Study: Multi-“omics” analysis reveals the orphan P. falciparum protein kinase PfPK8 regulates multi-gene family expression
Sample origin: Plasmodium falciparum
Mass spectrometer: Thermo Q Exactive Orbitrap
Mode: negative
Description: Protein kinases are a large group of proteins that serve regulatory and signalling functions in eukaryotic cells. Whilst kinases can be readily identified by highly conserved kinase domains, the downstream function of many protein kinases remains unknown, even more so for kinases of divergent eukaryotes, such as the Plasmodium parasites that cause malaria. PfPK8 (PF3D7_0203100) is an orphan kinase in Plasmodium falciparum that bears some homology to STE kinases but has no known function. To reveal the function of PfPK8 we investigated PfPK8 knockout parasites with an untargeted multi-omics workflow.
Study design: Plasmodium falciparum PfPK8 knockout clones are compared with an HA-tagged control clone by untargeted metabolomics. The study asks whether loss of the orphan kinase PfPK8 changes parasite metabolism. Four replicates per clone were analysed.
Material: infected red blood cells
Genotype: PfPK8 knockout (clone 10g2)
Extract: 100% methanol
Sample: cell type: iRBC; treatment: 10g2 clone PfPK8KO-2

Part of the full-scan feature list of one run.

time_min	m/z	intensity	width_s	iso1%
12.44	225.099	1.2e5	13	-
12.44	209.060	9.2e4	11	-
12.44	265.132	8.7e4	39	-
12.44	331.150	6.7e4	19	-
12.44	475.306	5.5e4	24	-
12.46	257.151	3.2e5	49	16
12.46	426.163	2.8e5	14	24
12.46	742.544	1.2e5	129	-
12.46	96.959	1.2e5	6	-
12.46	632.251	1.2e5	13	-
12.46	422.214	1.0e5	45	-
12.46	462.140	9.9e4	13	-
12.46	311.169	8.3e4	56	-
12.46	279.129	7.3e4	16	-
12.46	861.550	5.4e4	15	-
12.46	263.117	5.1e4	8	-
12.47	229.048	4.1e5	28	11
12.47	311.045	3.1e5	14	12
12.47	329.153	2.1e5	36	-
12.47	435.119	1.5e5	12	-
12.47	215.033	1.5e5	19	-
12.47	304.016	1.1e5	37	-
12.47	209.995	1.0e5	11	-
12.47	342.077	1.0e5	15	-
12.47	249.137	8.4e4	21	-
12.47	939.643	7.8e4	21	-
12.47	120.045	5.6e4	18	-
12.47	385.136	5.3e4	8	-
12.49	219.045	4.4e5	38	-
12.49	863.566	3.1e5	47	51
12.49	258.182	2.6e5	15	-
12.49	471.215	1.8e5	10	44
12.49	289.104	1.2e5	10	-
12.49	437.224	1.2e5	41	-
12.49	294.159	8.9e4	14	-
12.49	442.194	5.9e4	12	-
12.49	154.881	5.5e4	11	-
12.49	166.975	5.0e4	13	-
12.50	164.035	3.6e5	38	-
12.50	211.992	8.6e4	11	-
12.50	325.184	7.3e4	94	-
12.50	210.842	5.9e4	4	-
12.50	273.073	5.3e4	12	-
12.52	152.048	4.3e5	12	6
12.52	231.099	3.6e5	37	-
12.52	242.115	3.0e5	12	16
12.52	631.248	2.5e5	16	-
12.52	572.080	2.5e5	13	22
12.52	199.001	1.7e5	13	-
12.52	745.559	1.6e5	135	-
12.52	231.045	1.4e5	17	-
12.52	152.884	1.2e5	37	-
12.52	306.013	9.1e4	34	-
12.52	265.147	6.3e4	15	-
12.52	118.051	5.3e4	8	-
12.52	160.062	5.0e4	19	-
12.53	132.868	3.9e5	48	-
12.53	248.054	3.9e5	37	-
12.53	98.974	3.4e5	12	-
12.53	112.975	2.6e5	18	-
12.53	136.863	1.8e5	43	-
12.53	243.099	1.3e5	29	-
12.53	368.157	1.3e5	16	-
12.53	98.961	1.2e5	20	-
12.53	150.887	1.2e5	37	-
12.53	352.092	1.2e5	12	-
12.53	130.957	6.8e4	19	-
12.53	273.101	5.4e4	12	-
12.53	366.037	5.1e4	9	-
12.53	363.971	5.0e4	8	-
12.55	160.842	4.3e5	9	-
12.55	282.084	3.8e5	13	14
12.55	316.115	3.4e5	14	12
12.55	788.545	3.4e5	138	-
12.55	162.838	3.4e5	11	-
12.55	97.973	2.5e5	31	-
12.55	169.098	2.2e5	33	7
12.55	164.839	1.7e5	10	-
12.55	166.836	1.1e5	10	-
12.55	295.050	1.0e5	9	-
12.55	456.174	9.8e4	10	-
12.55	134.943	7.7e4	15	-
12.55	205.075	7.3e4	24	-
12.55	181.038	7.0e4	8	-
12.55	865.573	6.0e4	18	-
12.55	786.529	5.9e4	17	-
12.55	835.535	4.9e4	26	-
12.55	354.088	4.8e4	14	-
12.57	318.061	4.2e5	13	17
12.57	96.922	1.6e5	15	-
12.57	445.700	6.2e4	4	-
12.57	259.093	5.5e4	13	-
12.57	743.543	5.0e4	6	-
12.58	165.040	3.3e5	17	-
12.58	108.902	2.4e5	34	-
12.58	132.946	2.2e5	21	-
12.58	195.976	9.4e4	11	-
12.58	530.166	7.5e4	9	-
12.58	388.019	6.9e4	12	-
12.58	221.155	6.4e4	28	-
12.58	291.209	6.0e4	17	-
12.58	193.979	5.6e4	10	-
12.60	494.189	3.3e5	15	29
12.60	789.548	1.5e5	138	-
12.60	544.226	5.5e4	11	-
12.61	201.802	3.9e5	9	-
12.61	134.895	2.5e5	48	-
12.61	154.062	1.2e5	31	-
12.61	136.892	9.2e4	48	-
12.61	142.973	7.0e4	11	-
12.61	135.945	6.4e4	115	-
12.61	197.033	5.7e4	11	-
12.63	134.865	3.9e5	47	-
12.63	130.889	2.1e5	14	8
12.63	112.999	1.6e5	18	-
12.63	128.892	1.6e5	13	-
12.63	140.976	1.2e5	9	-
12.63	100.971	7.9e4	20	-
12.63	98.978	4.7e4	14	-
12.65	112.972	1.3e5	11	-
12.65	146.867	8.7e4	12	-
12.65	113.001	7.9e4	8	-
12.65	248.033	6.7e4	16	-
12.65	171.006	5.7e4	10	-
12.66	112.992	4.7e5	26	-
12.66	96.963	4.6e5	11	-
12.66	528.237	2.3e5	11	61
12.66	98.960	1.9e5	15	-
12.66	110.899	1.6e5	34	-
12.66	196.065	1.6e5	37	-
12.66	96.922	1.3e5	11	-
12.66	96.980	1.1e5	11	-
12.68	161.057	3.6e5	17	6
12.68	89.024	3.4e5	126	-
12.68	150.033	2.2e5	10	-
12.68	207.979	1.6e5	13	-
12.68	99.970	1.1e5	29	-
12.68	357.026	8.3e4	12	-
12.68	144.870	6.3e4	14	-
12.68	373.208	5.9e4	8	-
12.69	201.088	3.3e5	13	7
12.69	320.092	3.0e5	11	20
12.69	96.978	2.6e5	14	-
12.69	459.120	6.3e4	13	-
12.71	112.996	3.8e5	21	-
12.71	209.976	1.2e5	10	-
12.71	368.077	5.7e4	9	-
12.71	269.249	5.3e4	9	-
12.72	374.132	1.3e5	11	-
12.72	276.092	1.2e5	12	-
12.72	218.052	9.5e4	33	-
12.72	347.059	9.4e4	18	-
12.72	152.030	8.0e4	8	-
12.72	363.971	5.2e4	8	-
12.74	650.139	1.8e5	34	39
12.74	423.208	1.3e5	45	-
12.74	377.114	1.0e5	12	-
12.74	358.126	6.6e4	12	-
12.74	237.062	6.2e4	10	-
12.74	230.086	5.9e4	26	-
12.74	249.057	4.8e4	7	-
12.76	379.008	8.6e4	12	-
12.76	361.092	7.6e4	6	-
12.76	381.005	7.1e4	6	-
12.76	325.156	6.9e4	10	-
12.76	236.105	6.6e4	6	-
12.76	273.120	5.7e4	9	-
12.76	330.077	5.0e4	21	-
12.77	208.935	8.4e4	29	-
12.77	436.230	7.0e4	16	-
12.77	142.051	5.5e4	10	-
12.79	89.024	3.7e5	20	-
12.79	170.833	1.4e5	41	-
12.79	347.102	8.6e4	20	-
12.79	404.014	7.1e4	13	-
12.79	249.137	6.9e4	10	-
12.79	939.642	6.8e4	13	-
12.79	278.164	6.8e4	9	-
12.80	405.227	2.3e5	42	-
12.80	370.235	2.2e5	59	-
12.80	145.051	1.7e5	58	-
12.80	218.040	1.5e5	9	-
12.80	597.386	1.3e5	17	-
12.80	172.831	1.2e5	16	-
12.80	231.062	1.1e5	13	-
12.80	242.140	1.0e5	166	-
12.80	488.235	1.0e5	34	-
12.80	473.200	6.8e4	8	-
12.80	187.109	5.8e4	11	-
12.80	302.099	5.1e4	6	-
12.80	356.219	4.9e4	7	-
12.80	213.078	4.9e4	23	-
12.80	273.989	4.8e4	5	-
12.80	700.078	4.8e4	7	-
12.82	176.056	4.1e5	15	4
12.82	326.065	4.1e5	10	14
12.82	216.043	3.5e5	9	-
12.82	290.088	2.3e5	15	-
12.82	383.074	1.8e5	10	22
12.82	332.110	1.3e5	9	-
12.82	158.082	1.0e5	46	-
12.82	168.836	9.0e4	15	-
12.82	408.202	8.6e4	8	-
12.82	224.056	8.3e4	9	-
12.82	228.124	8.2e4	84	-
12.82	281.127	7.9e4	14	-
12.82	243.135	7.9e4	15	-
12.82	188.056	7.6e4	27	-
12.82	294.179	7.1e4	128	-
12.82	295.984	6.4e4	10	-
12.82	218.067	5.5e4	11	-
12.82	279.130	5.5e4	11	-
12.82	297.981	5.5e4	8	-
12.83	372.223	2.3e5	30	15
12.83	202.083	1.1e5	21	-
12.83	263.070	8.3e4	17	-
12.83	698.079	7.5e4	24	-
12.83	143.035	6.4e4	8	-
12.85	253.999	1.3e5	11	-
12.87	507.081	6.4e4	9	-
12.88	158.046	7.9e4	13	-
12.88	193.051	5.4e4	45	-
12.90	255.996	7.1e4	9	-
12.90	449.114	6.7e4	10	-
12.91	238.025	3.8e5	10	11
12.91	233.031	7.9e4	10	-
12.91	441.081	5.8e4	9	-
12.91	260.007	5.1e4	7	-
12.95	383.123	2.8e5	9	25
12.95	399.096	9.9e4	10	32
12.95	373.208	8.4e4	14	-
12.96	391.155	1.6e5	10	21
12.96	159.066	1.5e5	30	-
12.96	405.104	7.4e4	6	-
12.96	474.256	6.3e4	13	-
12.96	185.105	4.8e4	9	-
12.98	431.154	1.2e5	15	-
12.98	242.041	9.7e4	11	-
12.98	472.088	6.0e4	11	-
12.98	412.148	6.0e4	12	-
12.99	195.811	2.2e5	4	-
12.99	187.061	5.5e4	25	-
13.01	218.023	1.5e5	11	-
13.01	131.046	9.1e4	17	-
13.01	167.058	5.6e4	29	-
13.01	258.015	5.0e4	8	-
13.02	112.972	9.4e4	12	-
13.04	197.054	6.3e4	11	-
13.04	157.051	5.2e4	55	-
13.06	123.902	4.0e5	75	-
13.06	125.900	2.5e5	72	-
13.06	191.067	1.2e5	17	-
13.06	144.976	1.1e5	59	-
13.06	127.897	6.7e4	44	-
13.06	210.088	6.0e4	13	-
13.07	632.172	8.5e4	69	-
13.07	152.018	5.0e4	41	-
13.07	248.023	4.9e4	19	-
13.09	318.077	4.1e5	16	16
13.09	112.977	3.8e5	11	-
13.09	452.332	3.2e5	63	-
13.09	311.100	5.6e4	12	-
13.11	664.117	1.5e5	15	29
13.14	268.105	2.4e5	15	12
13.14	213.161	1.2e5	68	-
13.14	312.082	8.2e4	14	-
13.14	229.156	4.9e4	49	-
13.16	143.083	1.7e5	65	-
13.16	211.001	1.5e5	15	-
13.16	487.255	1.4e5	14	-
13.16	250.081	1.1e5	13	-
13.16	122.968	8.5e4	26	-
13.17	195.051	4.1e5	16	9
13.17	100.986	2.9e5	61	-
13.19	511.111	1.8e5	12	21
13.19	646.107	1.2e5	13	27
13.19	364.119	6.8e4	14	-
13.22	540.053	5.6e4	33	-
13.22	206.047	5.0e4	26	-
13.22	227.079	4.7e4	14	-
13.24	662.102	2.2e5	34	-
13.24	510.268	6.0e4	12	-
13.24	257.612	5.2e4	12	-
13.25	147.030	1.4e5	111	-
13.27	96.969	4.8e5	37	-
13.27	165.041	4.5e5	17	6
13.27	516.231	2.1e5	14	28
13.27	515.328	1.8e5	55	-
13.27	116.960	1.3e5	58	-
13.27	369.251	1.0e5	34	-
13.27	188.939	5.0e4	26	-
13.29	160.949	8.4e4	53	-
13.29	663.105	6.2e4	33	-
13.30	740.497	4.0e5	57	34
13.30	112.979	1.9e5	10	-
13.30	242.187	8.9e4	63	-
13.30	103.015	7.0e4	77	-
13.30	453.335	5.1e4	42	-
13.32	241.156	1.6e5	67	-
13.32	344.033	1.1e5	21	9
13.32	253.081	1.1e5	14	-
13.32	249.055	6.6e4	27	-
13.32	345.141	6.6e4	17	-
13.32	329.063	6.4e4	19	-
13.32	184.968	5.1e4	21	-
13.32	289.068	5.1e4	11	-
13.32	473.311	4.9e4	28	-
13.33	164.039	1.4e5	7	-
13.33	635.142	7.3e4	16	32
13.33	164.072	6.0e4	66	-
13.33	909.604	5.3e4	15	55
13.33	858.843	5.1e4	15	76
13.35	399.250	1.3e5	68	-
13.37	350.042	1.2e5	17	-
13.37	131.035	7.9e4	62	-
13.37	619.237	5.6e4	16	35
13.38	314.634	1.0e5	15	34
13.38	226.164	9.8e4	66	-
13.38	309.110	5.9e4	18	-
13.40	444.247	1.2e5	17	-
13.40	360.153	1.0e5	12	-
13.40	766.108	7.2e4	14	-
13.40	652.255	4.9e4	11	-
13.41	630.274	4.0e5	14	32
13.41	471.105	2.3e5	43	-
13.41	112.997	1.5e5	9	-
13.41	116.929	8.5e4	10	-
13.41	683.435	7.2e4	15	42
13.41	382.550	5.9e4	10	-
13.43	211.084	4.6e5	13	10
13.43	218.078	1.1e5	18	-
13.45	94.980	4.4e5	82	-
13.45	214.833	4.9e4	4	-
13.46	112.977	2.6e5	12	-
13.46	306.039	8.0e4	12	-
13.48	675.122	1.5e5	17	29
13.48	412.031	8.6e4	37	-
13.48	390.020	8.3e4	18	-
13.48	143.035	6.6e4	40	-
13.51	558.146	6.7e4	12	41
13.53	307.034	2.4e5	13	-
13.53	112.993	2.2e5	8	-
13.53	592.141	1.3e5	6	10
13.53	218.067	1.3e5	14	-
13.53	798.393	1.0e5	14	41
13.53	1000.204	9.1e4	11	43
13.55	715.101	3.2e5	12	34
13.55	248.033	2.0e5	14	-
13.55	384.012	1.7e5	16	17
13.55	112.979	1.2e5	8	-
13.55	386.036	1.1e5	15	28
13.55	1062.164	8.7e4	9	-
13.55	595.097	7.0e4	11	-
13.55	424.033	6.9e4	14	-
13.55	731.076	6.9e4	13	-
13.55	230.022	5.1e4	14	-
13.56	730.177	4.0e5	11	36
13.56	134.048	2.8e5	15	6
13.56	1040.181	1.5e5	9	47
13.56	211.001	1.2e5	12	-
13.56	1024.559	1.0e5	13	-
13.56	86.514	5.5e4	14	-
13.56	737.081	5.5e4	11	-
13.58	213.017	8.7e4	12	-
13.58	752.159	7.2e4	12	43
13.58	366.130	6.0e4	15	-
13.58	1022.184	6.0e4	15	-
13.59	622.152	2.3e5	10	32
13.59	346.091	2.1e5	11	-
13.59	369.041	1.2e5	16	-
13.59	444.031	8.2e4	18	-
13.59	655.143	8.0e4	12	-
13.59	172.524	5.1e4	14	-
13.61	557.144	1.1e5	18	-
13.61	493.109	5.3e4	14	-
13.61	1025.564	5.1e4	17	29
13.63	257.078	7.1e4	12	-
13.63	193.123	5.5e4	9	-
13.64	346.011	1.7e5	9	-
13.64	405.096	1.3e5	17	-
13.64	241.012	5.5e4	13	-
13.66	487.253	2.5e5	14	20
13.66	112.977	2.5e5	7	-
13.66	542.114	2.2e5	11	23
13.66	195.032	1.2e5	4	-
13.66	346.112	1.1e5	5	-
13.66	195.075	7.8e4	4	-
13.66	306.039	5.5e4	6	-
13.66	350.041	5.1e4	15	-
13.67	112.998	1.2e5	5	-
13.67	471.146	9.7e4	11	34
13.67	477.185	6.2e4	12	21
13.69	564.096	7.7e4	9	-
13.69	515.091	5.8e4	11	-
13.69	297.071	5.4e4	11	-
13.71	112.993	2.3e5	4	-
13.71	245.089	7.5e4	15	-
13.73	391.109	2.3e5	11	13
13.73	647.388	1.8e5	15	35
13.73	129.019	7.2e4	19	-
